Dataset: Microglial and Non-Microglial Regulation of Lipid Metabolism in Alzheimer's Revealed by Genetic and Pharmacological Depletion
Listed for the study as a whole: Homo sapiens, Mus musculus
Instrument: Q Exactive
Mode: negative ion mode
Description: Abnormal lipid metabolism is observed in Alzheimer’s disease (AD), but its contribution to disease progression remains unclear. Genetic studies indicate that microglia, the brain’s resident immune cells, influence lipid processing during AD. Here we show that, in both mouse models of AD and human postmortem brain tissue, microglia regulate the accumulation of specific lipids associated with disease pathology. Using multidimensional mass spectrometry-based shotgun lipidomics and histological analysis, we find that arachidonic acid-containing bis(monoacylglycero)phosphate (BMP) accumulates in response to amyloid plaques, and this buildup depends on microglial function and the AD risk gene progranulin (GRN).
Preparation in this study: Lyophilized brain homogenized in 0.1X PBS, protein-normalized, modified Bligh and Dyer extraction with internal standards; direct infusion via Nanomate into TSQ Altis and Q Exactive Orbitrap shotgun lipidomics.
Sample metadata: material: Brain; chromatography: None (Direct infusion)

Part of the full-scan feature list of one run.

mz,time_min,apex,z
780.513,2.95,1.9e5,-
858.517,2.96,3.9e5,-
695.473,2.96,3.0e5,-
787.526,2.96,2.7e5,-
886.548,3.04,2.2e6,-
857.514,3.04,7.4e5,1
906.630,3.04,6.1e5,1
884.532,3.04,3.7e5,-
837.532,3.04,2.7e5,-
749.529,3.04,2.3e5,-
863.608,3.04,2.1e5,-
695.473,3.04,2.1e5,-
821.541,3.04,2.0e5,1
863.561,3.04,1.8e5,-
888.619,3.34,3.0e6,1
746.509,3.34,1.1e6,-
878.598,3.34,6.9e5,1
728.556,3.34,4.5e5,1
792.543,3.34,3.7e5,1
681.470,3.34,2.9e5,1
524.275,3.34,2.8e5,1
764.533,3.34,2.6e5,1
821.541,3.34,2.6e5,1
886.603,3.34,2.2e5,1
609.946,3.34,2.0e5,-
863.562,3.34,2.0e5,1
794.563,3.34,1.9e5,1
863.634,3.34,1.9e5,-
860.589,3.34,1.8e5,1
765.564,3.35,2.3e6,1
766.535,3.35,1.8e6,-
774.540,3.35,1.6e6,1
844.558,3.35,1.2e6,-
797.543,3.35,1.2e6,1
747.513,3.35,9.6e5,1
750.540,3.35,8.5e5,1
838.555,3.35,4.9e5,1
868.558,3.35,4.8e5,1
768.563,3.35,3.9e5,1
825.574,3.35,3.8e5,1
